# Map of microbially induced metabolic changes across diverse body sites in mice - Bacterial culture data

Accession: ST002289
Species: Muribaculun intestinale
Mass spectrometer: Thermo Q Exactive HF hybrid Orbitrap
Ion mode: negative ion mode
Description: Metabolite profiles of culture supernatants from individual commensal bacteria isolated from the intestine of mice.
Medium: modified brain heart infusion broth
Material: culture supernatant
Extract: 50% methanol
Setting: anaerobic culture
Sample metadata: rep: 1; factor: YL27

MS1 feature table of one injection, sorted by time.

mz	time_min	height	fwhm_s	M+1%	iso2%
119.059	2.36	1.2e4	14	-	-
361.160	2.38	2.1e4	15	20	-
146.927	2.38	1.5e4	8	-	-
310.103	2.38	1.4e4	17	-	-
83.025	2.39	5.2e4	13	-	-
326.134	2.39	1.6e4	23	21	-
309.105	2.39	1.4e4	25	-	-
187.022	2.40	4.6e4	27	-	-
201.957	2.40	2.5e4	30	-	-
332.085	2.40	1.3e4	19	18	-
146.927	2.43	1.4e4	5	-	-
100.926	2.47	1.3e4	8	-	-
83.025	2.48	5.7e4	12	-	-
115.897	2.48	1.5e4	10	-	-
303.082	2.48	1.2e4	19	-	-
343.149	2.49	5.4e4	16	18	-
100.914	2.49	1.7e4	22	-	-
257.077	2.49	1.2e4	19	-	-
206.081	2.57	6.6e4	13	11	-
100.926	2.57	1.2e4	4	-	-
100.926	2.59	1.5e4	8	-	-
202.108	2.60	5.3e4	16	9	-
328.808	2.63	2.1e4	44	-	-
312.835	2.64	8.2e4	51	22	3
192.066	2.65	8.5e4	20	-	-
88.040	2.68	7.0e4	14	-	-
83.025	2.71	5.8e4	8	-	-
190.053	2.72	1.1e5	14	7	4
228.106	2.76	4.1e4	20	9	-
229.118	2.76	1.1e4	20	-	-
281.086	2.77	3.0e4	19	14	-
146.927	2.77	1.3e4	7	-	-
190.017	2.79	2.4e4	12	-	-
260.103	2.79	1.5e4	30	-	-
83.025	2.81	5.7e4	3	-	-
146.927	2.86	1.2e4	4	-	-
244.027	2.86	1.1e4	5	-	-
197.056	2.87	9.5e4	17	8	-
221.949	2.87	2.7e4	14	-	-
161.045	2.87	2.5e4	17	9	-
198.022	2.87	2.5e4	5	-	-
216.087	2.87	2.3e4	14	-	-
190.011	2.87	1.8e4	16	-	-
330.093	2.87	1.3e4	16	14	-
176.038	2.88	5.6e4	14	6	5
291.082	2.88	3.5e4	17	12	-
245.077	2.90	2.6e4	18	14	-
83.025	2.91	6.2e4	20	-	-
153.868	2.91	3.9e4	34	-	-
224.802	2.91	3.5e4	27	-	-
155.873	2.91	3.2e4	23	-	-
229.036	2.91	1.7e4	11	-	-
157.871	2.91	1.3e4	5	-	-
116.035	2.92	3.5e4	12	5	-
155.865	2.92	2.5e4	27	-	-
184.043	2.93	1.3e4	13	-	-
100.926	2.93	1.2e4	4	-	-
123.028	2.95	2.8e4	14	-	-
313.049	2.95	1.7e4	13	13	-
84.990	2.95	1.7e4	31	-	-
146.927	2.96	1.4e4	12	-	-
202.907	2.97	3.2e4	30	-	-
226.801	2.97	1.4e4	23	-	-
247.809	2.97	1.3e4	29	-	-
100.926	3.01	1.3e4	5	-	-
85.999	3.05	1.5e4	31	-	-
240.134	3.06	1.2e4	17	-	-
182.045	3.07	1.6e4	19	-	-
244.075	3.10	4.4e4	22	9	-
100.914	3.11	1.5e4	14	-	-
309.108	3.11	1.3e4	8	-	-
370.973	3.11	1.2e4	15	-	-
251.947	3.12	2.5e4	34	-	-
57.975	3.14	1.8e4	43	-	-
212.936	3.14	1.5e4	56	-	-
117.055	3.15	2.3e4	29	-	-
471.171	3.19	3.7e4	13	16	-
138.019	3.19	2.7e4	9	-	-
160.061	3.19	1.8e4	13	-	-
188.056	3.20	5.1e4	18	-	-
312.119	3.20	4.7e4	7	14	-
295.090	3.20	3.5e4	8	15	-
100.926	3.20	2.5e4	6	-	-
342.986	3.20	1.2e4	14	-	-
137.024	3.21	1.2e4	6	-	-
147.029	3.21	1.1e4	8	-	-
117.055	3.22	9.1e4	5	-	-
184.934	3.22	6.5e4	9	9	-
169.025	3.22	3.5e4	5	-	-
188.092	3.22	3.0e4	10	-	-
334.101	3.22	2.7e4	7	-	-
191.007	3.22	2.5e4	5	-	-
151.996	3.22	1.7e4	6	-	-
183.113	3.22	1.4e4	8	-	-
146.923	3.22	1.1e4	5	-	-
111.020	3.24	1.2e5	13	3	-
139.944	3.24	1.1e5	22	-	-
84.990	3.24	9.3e4	7	-	-
124.001	3.24	6.9e4	5	-	-
132.900	3.24	3.2e4	16	-	-
181.939	3.24	3.1e4	9	-	-
165.055	3.24	2.0e4	29	-	-
137.891	3.24	1.9e4	21	-	-
139.001	3.24	1.9e4	13	-	-
136.892	3.24	1.7e4	10	-	-
74.962	3.24	1.5e4	5	-	-
192.928	3.24	1.4e4	5	-	-
136.051	3.24	1.3e4	8	-	-
134.896	3.24	1.2e4	8	-	-
280.079	3.24	1.1e4	7	-	-
110.035	3.25	3.3e4	10	-	-
88.988	3.25	1.5e4	8	-	-
133.014	3.25	1.2e4	10	-	-
125.024	3.25	1.2e4	11	-	-
68.014	3.26	1.0e5	52	-	-
100.914	3.26	3.5e4	6	-	-
311.048	3.26	2.8e4	10	11	-
100.926	3.26	2.8e4	2	-	-
312.835	3.27	1.0e5	14	21	5
146.921	3.27	7.9e4	22	-	-
244.847	3.27	7.9e4	9	-	-
201.858	3.27	5.8e4	10	-	-
236.816	3.27	3.6e4	10	-	-
194.905	3.27	3.2e4	21	-	-
102.937	3.27	2.9e4	24	-	-
297.732	3.27	2.6e4	14	-	-
251.921	3.27	2.6e4	24	-	-
235.819	3.27	2.5e4	7	-	-
333.092	3.27	2.3e4	13	18	-
198.863	3.27	2.0e4	12	-	-
245.848	3.27	1.8e4	7	-	-
500.782	3.27	1.6e4	7	-	-
363.103	3.27	1.6e4	4	-	-
361.087	3.27	1.5e4	19	-	-
232.824	3.27	1.2e4	7	-	-
214.107	3.28	4.2e4	7	9	-
100.952	3.28	3.8e4	7	11	-
146.927	3.28	2.3e4	10	-	-
295.735	3.28	2.2e4	12	-	-
182.988	3.28	2.0e4	5	-	-
333.081	3.28	1.9e4	13	20	-
328.809	3.28	1.7e4	18	-	-
128.928	3.28	1.7e4	11	-	-
469.155	3.28	1.5e4	7	26	-
144.890	3.28	1.4e4	8	-	-
202.856	3.28	1.4e4	12	-	-
299.729	3.28	1.4e4	6	-	-
132.923	3.28	1.1e4	28	-	-
100.926	3.30	2.7e4	3	-	-
144.955	3.30	1.6e4	9	-	-
100.926	3.32	2.2e4	4	-	-
185.006	3.33	1.2e4	26	-	-
293.074	3.35	3.9e4	11	13	-
309.108	3.35	3.8e4	11	13	8
173.925	3.35	3.8e4	31	-	-
100.914	3.35	3.0e4	13	-	-
230.102	3.35	3.0e4	8	-	-
310.103	3.35	2.4e4	10	13	-
263.102	3.35	2.3e4	12	22	-
261.063	3.35	2.2e4	8	-	-
144.891	3.35	1.5e4	13	-	-
455.140	3.35	1.5e4	7	-	-
250.107	3.35	1.4e4	10	-	-
332.085	3.35	1.2e4	10	-	-
451.182	3.35	1.2e4	5	-	-
219.106	3.35	1.1e4	23	-	-
100.952	3.36	2.6e4	10	-	-
115.897	3.36	2.3e4	11	-	-
182.006	3.36	2.1e4	7	-	-
219.076	3.36	1.2e4	14	-	-
100.926	3.37	2.7e4	16	-	-
115.944	3.37	1.9e4	14	-	-
144.956	3.37	1.2e4	10	-	-
146.927	3.38	2.1e4	28	-	-
279.058	3.39	2.9e4	10	-	-
243.043	3.39	1.1e4	8	-	-
115.897	3.41	2.0e4	7	-	-
318.069	3.41	1.2e4	9	-	-
144.891	3.41	1.2e4	7	-	-
325.139	3.41	1.1e4	13	-	-
118.926	3.42	1.2e4	12	-	-
218.102	3.44	1.1e5	24	-	-
246.846	3.44	3.0e4	27	-	-
281.074	3.44	1.5e4	9	-	-
298.103	3.44	1.2e4	8	-	-
109.999	3.46	2.5e4	7	-	-
198.807	3.46	1.1e4	27	-	-
121.981	3.47	3.2e4	5	-	-
250.071	3.47	1.6e4	9	-	-
226.829	3.48	5.6e4	10	-	-
243.097	3.48	5.4e4	8	9	-
212.055	3.48	3.3e4	9	11	-
107.956	3.48	2.0e4	7	-	-
329.134	3.49	4.9e4	11	14	-
224.802	3.49	3.6e4	8	-	-
157.025	3.49	2.6e4	8	-	-
158.045	3.51	1.6e4	8	-	-
380.712	3.51	1.4e4	11	-	-
209.066	3.51	1.1e4	13	-	-
266.063	3.52	3.9e4	7	-	-
287.745	3.52	1.3e4	10	-	-
289.742	3.52	1.3e4	11	-	-
351.079	3.52	1.2e4	8	-	-
103.040	3.53	7.5e4	33	-	-
216.087	3.53	1.6e4	8	-	-
249.807	3.53	1.2e4	13	-	-
201.801	3.54	5.6e4	40	-	-
144.045	3.54	1.8e4	11	-	-
276.111	3.54	1.4e4	8	-	-
240.134	3.56	1.0e5	10	10	-
59.996	3.56	2.0e4	5	-	-
326.109	3.56	1.3e4	11	-	-
273.901	3.56	1.3e4	11	-	-
160.061	3.57	4.2e4	6	-	-
193.815	3.57	2.9e4	37	-	-
98.949	3.57	2.9e4	5	-	-
244.849	3.57	2.8e4	27	-	-
274.118	3.57	1.7e4	11	-	-
346.103	3.57	1.5e4	8	-	-
286.139	3.57	1.1e4	10	-	-
96.960	3.58	4.8e4	9	-	-
124.954	3.58	2.8e4	8	-	-
243.080	3.58	1.7e4	10	-	-
329.074	3.58	1.2e4	7	-	-
129.019	3.59	5.0e4	7	-	-
238.020	3.61	1.3e4	8	-	-
220.064	3.61	1.2e4	7	-	-
180.878	3.63	1.3e4	7	-	-
168.029	3.63	1.1e4	6	-	-
174.076	3.64	2.9e4	8	-	-
318.108	3.64	2.6e4	11	-	-
258.108	3.65	2.7e4	6	-	-
100.914	3.65	2.3e4	4	-	-
102.019	3.67	5.5e4	19	-	-
151.059	3.67	3.0e4	4	-	-
107.025	3.67	2.9e4	5	-	-
174.040	3.67	2.4e4	8	-	-
100.926	3.67	2.3e4	3	-	-
89.008	3.67	1.2e4	17	-	-
158.900	3.68	8.5e4	6	-	-
267.059	3.68	7.2e4	8	10	-
150.991	3.68	5.0e4	8	-	-
241.079	3.68	1.5e4	7	-	-
272.103	3.69	3.3e4	11	-	-
258.023	3.69	2.8e4	5	20	-
221.053	3.69	2.5e4	8	-	-
399.150	3.69	2.4e4	5	25	-
306.069	3.69	2.3e4	7	-	-
155.082	3.69	2.1e4	8	-	-
284.087	3.69	1.6e4	8	-	-
325.125	3.69	1.4e4	5	-	-
145.931	3.69	1.3e4	24	-	-
373.171	3.69	1.3e4	6	-	-
248.923	3.69	1.2e4	10	-	-
94.004	3.70	9.2e4	14	-	-
296.955	3.70	6.5e4	12	6	-
379.134	3.70	5.1e4	9	17	-
325.040	3.70	3.7e4	8	-	-
303.058	3.70	3.7e4	8	12	-
337.958	3.70	2.7e4	12	-	-
298.996	3.70	2.4e4	8	-	-
100.952	3.70	2.1e4	3	-	-
200.069	3.70	1.8e4	5	-	-
138.055	3.70	1.4e4	6	-	-
257.030	3.70	1.3e4	9	-	-
236.092	3.71	6.0e4	7	13	-
351.104	3.71	2.9e4	6	-	-
224.055	3.71	2.6e4	6	-	-
373.086	3.71	2.4e4	8	-	-
196.072	3.71	1.3e4	9	-	-
155.034	3.72	4.8e4	7	10	-
108.020	3.73	4.1e4	11	-	-
251.950	3.73	2.2e4	10	-	-
398.101	3.73	1.4e4	6	-	-
231.043	3.73	1.3e4	8	-	-
219.012	3.74	7.0e4	13	7	-
173.007	3.74	6.4e4	13	-	-
150.991	3.74	4.7e4	8	-	-
306.093	3.74	4.7e4	25	14	-
222.810	3.74	4.4e4	5	-	-
258.023	3.74	3.0e4	7	-	-
208.984	3.74	2.6e4	12	-	-
263.038	3.74	2.2e4	13	-	-
119.036	3.74	1.6e4	20	-	-
318.937	3.74	1.6e4	12	-	-
178.871	3.74	1.4e4	27	-	-
367.149	3.74	1.4e4	7	-	-
286.927	3.74	1.3e4	15	-	-
116.035	3.76	6.6e4	11	-	-
162.022	3.76	1.5e4	5	-	-
225.914	3.78	4.2e4	19	-	-
231.076	3.82	2.5e4	8	-	-
216.087	3.82	1.6e4	7	-	-
215.103	3.83	4.5e4	8	12	-
176.874	3.83	4.3e4	25	-	-
285.054	3.83	1.2e4	6	-	-
93.009	3.84	7.8e4	7	-	-
148.007	3.84	5.0e4	7	-	-
266.826	3.84	5.0e4	5	-	-
267.856	3.84	3.5e4	13	-	-
247.108	3.84	1.5e4	7	-	-
151.947	3.84	1.2e4	16	-	-
224.936	3.84	1.1e4	76	-	-
93.045	3.85	9.6e4	9	-	-
230.066	3.85	2.5e4	6	-	-
309.173	3.85	2.0e4	4	-	-
89.008	3.85	1.7e4	11	-	-
100.952	3.88	1.1e4	6	-	-
159.077	3.89	9.5e4	5	-	-
222.810	3.89	6.7e4	10	-	-
290.862	3.89	4.8e4	13	-	-
270.941	3.89	3.5e4	30	15	-
269.853	3.89	2.3e4	11	-	-
297.934	3.89	1.5e4	16	-	-
283.102	3.89	1.4e4	10	-	-
193.071	3.89	1.4e4	10	-	-
216.821	3.89	1.3e4	17	-	-
129.016	3.90	2.8e4	24	-	-
325.118	3.90	2.5e4	9	-	-
229.047	3.90	2.3e4	10	-	-
299.033	3.90	2.0e4	5	-	-
292.859	3.90	1.4e4	14	-	-
59.013	3.91	1.3e4	7	-	-
121.913	3.92	1.9e4	9	-	-
206.854	3.93	8.2e4	4	-	-
229.860	3.93	7.6e4	3	-	-
155.906	3.93	7.4e4	18	-	-
256.093	3.93	5.9e4	9	12	-
262.833	3.93	5.2e4	4	-	-
285.839	3.93	4.6e4	3	-	-
203.905	3.93	3.7e4	5	-	-
200.880	3.93	3.3e4	6	-	-
313.868	3.93	3.2e4	8	-	-
293.178	3.93	2.8e4	5	-	-
245.817	3.93	2.8e4	11	-	-
268.821	3.93	2.7e4	4	-	-
182.873	3.93	2.7e4	10	-	-
142.913	3.93	2.4e4	13	-	-
208.851	3.93	2.3e4	5	-	-
201.876	3.93	2.0e4	8	-	-
97.968	3.93	1.7e4	7	-	-
265.828	3.93	1.5e4	4	-	-
183.885	3.93	1.5e4	6	-	-
343.081	3.93	1.5e4	6	-	-
271.901	3.93	1.3e4	6	-	-
197.886	3.93	1.3e4	6	-	-
159.915	3.93	1.2e4	4	-	-
245.815	3.93	1.1e4	9	-	-
202.898	3.93	1.1e4	11	-	-
215.875	3.93	1.1e4	4	-	-
183.847	3.95	4.1e4	10	-	-
186.903	3.95	3.9e4	16	-	-
274.857	3.95	3.3e4	4	-	-
185.844	3.95	2.5e4	11	-	-
156.066	3.95	2.4e4	9	-	-
239.827	3.95	2.2e4	11	-	-
251.851	3.95	2.1e4	9	-	-
196.097	3.95	1.7e4	7	-	-
296.098	3.95	1.4e4	2	-	-
259.901	3.95	1.2e4	4	-	-
160.841	3.96	2.4e4	27	-	-
214.934	3.96	1.7e4	16	-	-
187.072	3.97	8.0e4	8	6	-
222.810	3.97	6.2e4	5	-	-
184.072	3.97	5.4e4	7	-	-
276.053	3.97	3.9e4	6	-	-
216.087	3.97	3.8e4	6	-	-
114.056	3.97	1.9e4	7	-	-
236.894	3.97	1.4e4	5	-	-
265.147	3.98	7.4e4	4	8	-
113.035	3.98	5.7e4	9	-	-
162.838	3.98	2.1e4	47	-	-
201.037	3.98	2.1e4	23	-	-
264.086	3.98	1.7e4	5	-	-
249.807	4.00	3.6e4	14	-	-
157.871	4.00	3.2e4	6	-	-
146.982	4.00	2.0e4	18	-	-
146.045	4.01	4.4e4	7	-	-
143.046	4.01	3.2e4	8	-	-
292.081	4.01	2.9e4	5	-	-
201.087	4.01	2.8e4	16	-	-
184.061	4.01	2.3e4	7	-	-
238.032	4.01	1.9e4	7	-	-
257.818	4.01	1.6e4	7	-	-
352.150	4.01	1.5e4	12	-	-
93.009	4.01	1.2e4	6	-	-
213.888	4.01	1.1e4	7	-	-
295.092	4.02	1.0e5	8	-	-
247.108	4.02	2.0e4	6	-	-
89.009	4.02	2.0e4	7	-	-
248.059	4.02	1.8e4	6	-	-
477.102	4.02	1.6e4	7	-	-
246.846	4.03	2.6e4	6	-	-
244.849	4.03	2.4e4	4	-	-
255.821	4.03	1.6e4	7	-	-
136.862	4.03	1.5e4	4	-	-
102.056	4.03	1.2e4	6	-	-
296.099	4.05	1.1e5	8	11	-
312.191	4.05	5.6e4	7	-	-
100.926	4.05	5.1e4	15	-	-
